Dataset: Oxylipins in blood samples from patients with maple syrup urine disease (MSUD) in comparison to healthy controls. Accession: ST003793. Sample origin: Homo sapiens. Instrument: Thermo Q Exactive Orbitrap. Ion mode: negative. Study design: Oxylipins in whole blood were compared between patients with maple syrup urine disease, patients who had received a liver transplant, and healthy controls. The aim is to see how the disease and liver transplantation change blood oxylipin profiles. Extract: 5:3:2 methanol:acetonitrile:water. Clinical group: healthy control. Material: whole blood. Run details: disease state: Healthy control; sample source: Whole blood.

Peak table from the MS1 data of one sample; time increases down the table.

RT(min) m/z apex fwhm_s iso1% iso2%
4.83 267.158 1.2e5 3 - -
4.83 335.190 2.8e5 3 15 57
4.83 676.345 2.2e5 3 36 -
4.83 518.250 1.2e5 3 - -
4.83 538.279 1.1e5 3 - -
4.84 788.509 2.9e5 10 47 -
4.84 690.399 2.5e5 4 43 -
4.84 542.289 2.5e5 3 32 -
4.84 720.411 2.5e5 4 49 -
4.84 434.268 2.4e5 8 - -
4.84 580.342 2.4e5 3 35 16
4.84 678.399 2.0e5 5 38 -
4.84 550.352 1.5e5 3 - -
4.84 392.257 1.1e5 2 - -
4.84 712.405 3.5e5 3 38 -
4.84 626.368 3.4e5 2 26 -
4.84 592.327 2.4e5 2 29 -
4.84 481.236 1.7e5 3 25 -
4.84 706.394 1.7e5 4 36 -
4.84 642.363 1.6e5 4 34 -
4.84 764.379 9.6e4 2 53 -
4.85 249.149 7.5e5 3 17 -
4.85 393.172 2.9e5 2 22 -
4.85 688.382 1.1e5 10 - -
4.86 520.266 5.5e5 2 25 -
4.86 507.273 3.3e5 3 23 -
4.86 436.284 1.9e5 4 30 -
4.86 724.441 1.3e5 4 33 -
4.86 694.429 1.1e5 3 - -
4.86 398.327 9.1e4 3 - -
4.86 255.088 2.7e5 35 - -
4.86 634.334 1.4e5 2 40 -
4.86 578.310 1.2e5 2 - -
4.86 512.336 1.2e5 2 32 -
4.87 481.353 4.5e5 3 32 -
4.87 447.064 2.7e5 3 33 22
4.87 556.318 1.3e5 2 - -
4.87 463.343 5.1e5 4 29 -
4.87 183.012 3.1e5 6 - -
4.87 504.274 2.3e5 3 31 -
